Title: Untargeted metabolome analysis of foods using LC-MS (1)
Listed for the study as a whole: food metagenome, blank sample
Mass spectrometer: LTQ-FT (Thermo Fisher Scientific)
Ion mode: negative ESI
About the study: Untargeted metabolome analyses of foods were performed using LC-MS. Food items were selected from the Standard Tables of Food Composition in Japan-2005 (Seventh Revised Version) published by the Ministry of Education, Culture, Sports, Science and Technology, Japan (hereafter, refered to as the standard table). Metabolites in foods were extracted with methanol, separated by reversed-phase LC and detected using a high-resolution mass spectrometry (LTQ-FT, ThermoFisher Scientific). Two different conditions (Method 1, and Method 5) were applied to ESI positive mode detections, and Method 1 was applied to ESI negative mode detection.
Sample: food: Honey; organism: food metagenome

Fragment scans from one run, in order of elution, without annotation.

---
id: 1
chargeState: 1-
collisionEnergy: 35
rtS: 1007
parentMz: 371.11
productMz: [323.12, 324.17, 325.20]
int: [14, 15, 100]

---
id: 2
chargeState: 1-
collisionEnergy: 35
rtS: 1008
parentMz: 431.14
productMz: [142.85, 160.95, 178.97, 221.07, 251.00, 263.04, 280.98, 322.94, 341.09, 384.13, 385.11]
int: [4, 31, 31, 4, 10, 13, 6, 7, 100, 11, 11]

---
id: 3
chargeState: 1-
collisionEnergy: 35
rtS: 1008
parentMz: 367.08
productMz: [140.87, 158.98, 170.71, 187.09, 203.09, 204.19, 205.06, 229.24, 247.03, 265.70, 277.12, 279.26, 294.83, 302.31, 307.13, 321.07, 323.21, 325.35, 349.10]
int: [7, 4, 5, 9, 8, 8, 8, 4, 4, 3, 12, 4, 5, 3, 6, 100, 11, 8, 3]

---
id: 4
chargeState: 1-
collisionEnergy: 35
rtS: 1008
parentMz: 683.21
productMz: [263.06, 341.06, 359.07, 502.80, 503.44, 533.45, 547.48, 559.33, 592.65, 623.08, 646.55, 665.09]
int: [7, 100, 6, 6, 7, 13, 3, 6, 4, 7, 6, 18]

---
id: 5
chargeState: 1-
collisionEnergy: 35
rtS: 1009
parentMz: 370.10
productMz: [323.13, 324.20]
int: [50, 100]

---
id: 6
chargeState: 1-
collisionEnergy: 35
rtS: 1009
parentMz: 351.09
productMz: [305.11, 323.16]
int: [100, 7]

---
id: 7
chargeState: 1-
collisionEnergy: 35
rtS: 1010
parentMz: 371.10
productMz: [323.13, 324.31, 325.14]
int: [15, 14, 100]

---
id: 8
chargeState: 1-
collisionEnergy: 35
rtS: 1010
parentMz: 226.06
productMz: [179.05, 180.02, 197.01]
int: [27, 100, 3]

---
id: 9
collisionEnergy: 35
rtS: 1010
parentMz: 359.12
productMz: [118.88, 138.67, 140.93, 141.99, 142.81, 153.11, 177.05, 178.90, 181.19, 197.02, 198.98, 215.10, 232.25, 249.35, 253.16, 257.04, 261.17, 263.07, 269.15, 271.30, 281.11, 285.06, 287.15, 292.11, 293.27, 299.21, 301.26, 312.97, 315.22, 320.91, 322.28, 323.21, 329.10, 331.20, 340.16, 341.26]
int: [8, 4, 5, 7, 6, 8, 4, 21, 5, 5, 5, 10, 8, 5, 9, 8, 14, 15, 20, 5, 9, 6, 5, 8, 8, 20, 9, 16, 28, 4, 29, 100, 6, 21, 20, 21]

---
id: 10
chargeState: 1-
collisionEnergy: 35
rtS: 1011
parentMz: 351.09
productMz: [305.08, 323.20]
int: [100, 6]

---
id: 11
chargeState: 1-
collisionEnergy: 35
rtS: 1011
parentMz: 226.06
productMz: [178.97, 180.03, 208.03]
int: [17, 100, 4]

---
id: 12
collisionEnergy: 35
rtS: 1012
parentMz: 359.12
productMz: [124.86, 141.13, 142.92, 163.95, 179.00, 181.09, 195.06, 195.90, 197.14, 207.24, 212.94, 223.05, 229.37, 232.27, 239.39, 257.17, 261.19, 262.20, 269.10, 279.26, 280.04, 292.22, 292.94, 299.10, 304.20, 312.57, 313.31, 315.30, 317.37, 322.23, 323.22, 329.18, 331.23, 339.88, 340.49, 341.17]
int: [5, 15, 8, 5, 18, 10, 7, 5, 10, 9, 5, 15, 11, 8, 6, 9, 12, 6, 16, 5, 6, 9, 5, 5, 9, 7, 15, 23, 8, 40, 100, 15, 8, 12, 16, 26]

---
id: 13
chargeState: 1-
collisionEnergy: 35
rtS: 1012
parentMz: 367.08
productMz: [141.01, 175.19, 204.13, 205.08, 207.14, 272.91, 277.23, 302.96, 305.19, 307.05, 321.05, 322.90]
int: [4, 6, 12, 8, 3, 4, 8, 9, 4, 4, 100, 4]

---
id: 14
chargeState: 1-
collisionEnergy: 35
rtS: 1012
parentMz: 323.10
productMz: [100.94, 101.93, 112.85, 113.98, 118.95, 125.06, 126.00, 131.00, 143.01, 144.06, 148.83, 160.97, 161.94, 167.02, 168.05, 179.00, 180.05, 184.95, 198.22, 203.04, 204.14, 215.26, 216.17, 220.98, 222.09, 233.05, 234.10, 236.19, 246.11, 264.27, 276.14, 278.21, 280.00, 294.26, 305.15, 306.20]
int: [29, 12, 43, 10, 12, 6, 7, 9, 26, 20, 5, 100, 57, 6, 5, 19, 10, 4, 6, 13, 15, 6, 7, 29, 23, 42, 80, 6, 4, 6, 7, 5, 7, 4, 38, 60]

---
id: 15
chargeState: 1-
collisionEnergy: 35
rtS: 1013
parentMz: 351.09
productMz: [304.60, 305.20, 323.14]
int: [9, 100, 10]

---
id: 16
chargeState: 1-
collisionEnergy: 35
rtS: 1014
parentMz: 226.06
productMz: [165.98, 179.02, 179.91]
int: [3, 20, 100]

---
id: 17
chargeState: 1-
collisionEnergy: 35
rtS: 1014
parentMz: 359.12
productMz: [118.90, 135.17, 141.00, 152.88, 153.80, 179.08, 181.12, 184.96, 211.32, 213.35, 224.95, 231.08, 233.06, 250.79, 257.38, 259.26, 262.13, 263.18, 271.08, 275.18, 281.37, 285.09, 286.91, 292.25, 294.21, 299.08, 311.94, 313.26, 315.15, 322.42, 323.24, 331.12, 340.06, 341.15, 343.15, 344.09]
int: [8, 11, 7, 8, 13, 33, 8, 8, 7, 7, 13, 7, 9, 11, 12, 8, 30, 14, 18, 7, 10, 9, 14, 16, 16, 18, 12, 25, 32, 12, 100, 23, 11, 50, 9, 11]

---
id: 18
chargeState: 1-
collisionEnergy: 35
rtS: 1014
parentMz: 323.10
productMz: [98.28, 99.04, 100.96, 101.98, 112.84, 113.98, 119.00, 125.92, 130.23, 131.05, 131.99, 139.08, 142.93, 144.06, 155.10, 160.96, 161.99, 168.08, 173.11, 178.92, 179.96, 184.73, 203.00, 204.10, 215.08, 216.04, 221.01, 222.10, 233.10, 234.11, 235.80, 246.04, 251.26, 263.05, 305.14, 306.19]
int: [5, 4, 23, 7, 32, 19, 12, 5, 4, 10, 4, 5, 25, 14, 5, 100, 66, 5, 4, 17, 14, 4, 18, 18, 5, 4, 21, 23, 24, 73, 4, 5, 4, 4, 34, 44]

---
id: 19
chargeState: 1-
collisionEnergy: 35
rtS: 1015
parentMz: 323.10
productMz: [100.96, 112.97, 118.98, 125.00, 130.98, 142.98, 158.98, 160.89, 167.01, 172.92, 179.01, 202.99, 215.10, 221.01, 232.99, 235.08, 250.97, 263.02, 275.08, 277.20, 293.04, 305.16]
int: [25, 35, 4, 4, 7, 29, 3, 100, 4, 3, 15, 20, 7, 22, 94, 5, 3, 4, 6, 5, 5, 40]

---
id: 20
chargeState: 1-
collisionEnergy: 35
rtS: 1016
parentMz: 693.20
productMz: [323.17, 323.92, 369.22, 513.03, 514.58, 528.27, 530.30, 585.22, 605.01, 639.26, 675.17]
int: [82, 12, 18, 17, 57, 39, 67, 100, 30, 66, 32]

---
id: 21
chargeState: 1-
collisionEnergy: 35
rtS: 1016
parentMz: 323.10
productMz: [100.96, 102.03, 112.87, 114.00, 118.89, 119.98, 124.93, 130.91, 131.84, 142.98, 144.03, 149.06, 154.78, 158.94, 160.97, 162.05, 167.01, 172.95, 178.36, 179.04, 180.09, 197.01, 202.94, 203.97, 215.24, 216.21, 221.01, 221.97, 232.98, 234.08, 263.01, 276.14, 278.07, 293.27, 305.12, 306.20]
int: [28, 10, 42, 24, 10, 6, 6, 11, 5, 33, 17, 5, 5, 4, 100, 75, 5, 5, 7, 16, 12, 5, 19, 11, 6, 5, 20, 21, 35, 76, 4, 6, 9, 6, 64, 64]

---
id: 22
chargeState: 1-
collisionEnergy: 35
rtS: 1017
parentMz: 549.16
productMz: [503.20]
int: [100]

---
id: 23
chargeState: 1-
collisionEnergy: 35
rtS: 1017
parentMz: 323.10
productMz: [100.98, 112.98, 119.00, 125.04, 130.92, 143.02, 155.05, 160.99, 167.09, 178.92, 203.04, 215.06, 221.03, 233.08, 235.05, 245.05, 275.09, 277.10, 293.20, 305.11]
int: [18, 37, 6, 4, 7, 31, 3, 100, 4, 15, 17, 4, 23, 86, 5, 3, 8, 6, 4, 30]

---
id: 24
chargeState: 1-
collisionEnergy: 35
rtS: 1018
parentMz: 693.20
productMz: [307.16, 333.02, 349.94, 351.36, 362.77, 369.03, 411.22, 471.03, 512.41, 513.23, 602.58, 647.06, 661.24]
int: [47, 24, 15, 23, 8, 24, 26, 14, 22, 69, 100, 45, 54]

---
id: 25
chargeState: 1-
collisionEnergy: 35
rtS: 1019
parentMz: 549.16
productMz: [503.19]
int: [100]

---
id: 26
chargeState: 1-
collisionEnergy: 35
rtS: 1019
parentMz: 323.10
productMz: [100.87, 113.02, 118.96, 124.98, 131.00, 143.04, 154.94, 160.92, 167.00, 179.05, 203.13, 215.05, 221.04, 233.00, 250.99, 263.09, 275.18, 277.15, 293.15, 305.19]
int: [21, 27, 6, 9, 4, 20, 4, 100, 5, 13, 13, 5, 20, 85, 4, 3, 8, 3, 4, 27]

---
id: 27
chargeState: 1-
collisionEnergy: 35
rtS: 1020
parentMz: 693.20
productMz: [350.57, 351.25, 365.52, 369.52, 383.18, 503.14, 512.28, 557.27, 613.33]
int: [83, 20, 42, 28, 79, 25, 100, 43, 32]

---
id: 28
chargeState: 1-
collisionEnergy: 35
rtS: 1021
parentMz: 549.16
productMz: [503.23]
int: [100]

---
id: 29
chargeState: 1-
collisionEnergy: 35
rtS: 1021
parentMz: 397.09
productMz: [323.09, 351.01, 369.06]
int: [100, 54, 4]

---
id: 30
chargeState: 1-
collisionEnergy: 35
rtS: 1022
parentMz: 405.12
productMz: [127.07, 130.61, 153.18, 165.18, 195.26, 205.21, 209.24, 215.40, 242.97, 257.18, 275.14, 279.20, 291.44, 297.10, 321.42, 331.17, 333.37, 334.20, 359.12, 361.51, 363.14, 375.39, 377.46, 385.54, 387.40]
int: [8, 22, 14, 19, 7, 7, 13, 15, 23, 7, 5, 31, 23, 8, 23, 11, 11, 16, 100, 18, 18, 23, 34, 29, 16]

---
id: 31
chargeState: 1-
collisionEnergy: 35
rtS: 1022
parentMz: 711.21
productMz: [665.22]
int: [100]

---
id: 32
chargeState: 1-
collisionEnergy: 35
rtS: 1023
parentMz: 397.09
productMz: [323.21, 350.98]
int: [100, 49]

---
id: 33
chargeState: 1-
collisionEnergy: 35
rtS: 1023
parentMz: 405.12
productMz: [168.99, 175.08, 183.11, 199.42, 207.02, 214.86, 225.02, 229.04, 231.06, 237.28, 238.81, 241.13, 242.07, 243.19, 274.77, 285.31, 286.39, 297.35, 303.14, 315.04, 321.33, 325.20, 347.15, 349.49, 357.23, 359.00, 361.15, 363.23, 369.33, 375.16, 377.23, 385.04, 386.37, 387.44]
int: [6, 25, 12, 14, 11, 31, 18, 10, 7, 14, 5, 5, 16, 37, 19, 24, 13, 10, 6, 35, 8, 15, 40, 18, 16, 54, 100, 12, 16, 9, 6, 29, 24, 30]

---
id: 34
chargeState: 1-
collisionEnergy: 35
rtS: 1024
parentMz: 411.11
productMz: [305.09, 323.14, 365.12]
int: [5, 7, 100]

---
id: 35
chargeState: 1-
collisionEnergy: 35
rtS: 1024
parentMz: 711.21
productMz: [665.32]
int: [100]

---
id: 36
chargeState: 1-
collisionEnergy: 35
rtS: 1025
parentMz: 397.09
productMz: [323.13, 351.11]
int: [100, 34]

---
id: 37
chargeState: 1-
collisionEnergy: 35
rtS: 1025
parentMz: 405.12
productMz: [133.25, 160.98, 168.01, 196.99, 199.38, 212.67, 219.25, 224.96, 227.14, 229.32, 243.14, 259.12, 260.99, 269.14, 270.95, 280.26, 291.21, 297.33, 301.56, 302.94, 305.19, 315.18, 316.46, 317.16, 331.40, 333.22, 342.33, 345.39, 359.14, 361.26, 376.28, 376.97, 385.27, 387.19, 390.72]
int: [7, 22, 12, 11, 27, 11, 24, 7, 23, 7, 19, 38, 18, 31, 8, 15, 5, 9, 34, 14, 22, 30, 38, 16, 30, 36, 14, 25, 94, 20, 4, 41, 22, 100, 9]

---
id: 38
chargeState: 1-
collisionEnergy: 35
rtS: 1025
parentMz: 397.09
productMz: [114.90, 163.04, 169.21, 175.21, 192.01, 221.00, 231.42, 237.02, 253.14, 255.19, 266.07, 270.88, 283.31, 289.16, 293.43, 296.10, 309.13, 323.43, 325.21, 327.20, 343.25, 353.24, 355.17, 357.97, 364.46, 371.15, 381.05]
int: [10, 6, 29, 16, 20, 15, 26, 24, 20, 27, 13, 11, 8, 20, 37, 13, 80, 54, 100, 23, 37, 53, 35, 21, 8, 87, 31]

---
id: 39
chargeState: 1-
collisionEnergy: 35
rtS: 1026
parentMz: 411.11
productMz: [305.15, 323.21, 365.03]
int: [5, 6, 100]

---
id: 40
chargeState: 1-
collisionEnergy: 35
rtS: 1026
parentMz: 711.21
productMz: [665.23]
int: [100]
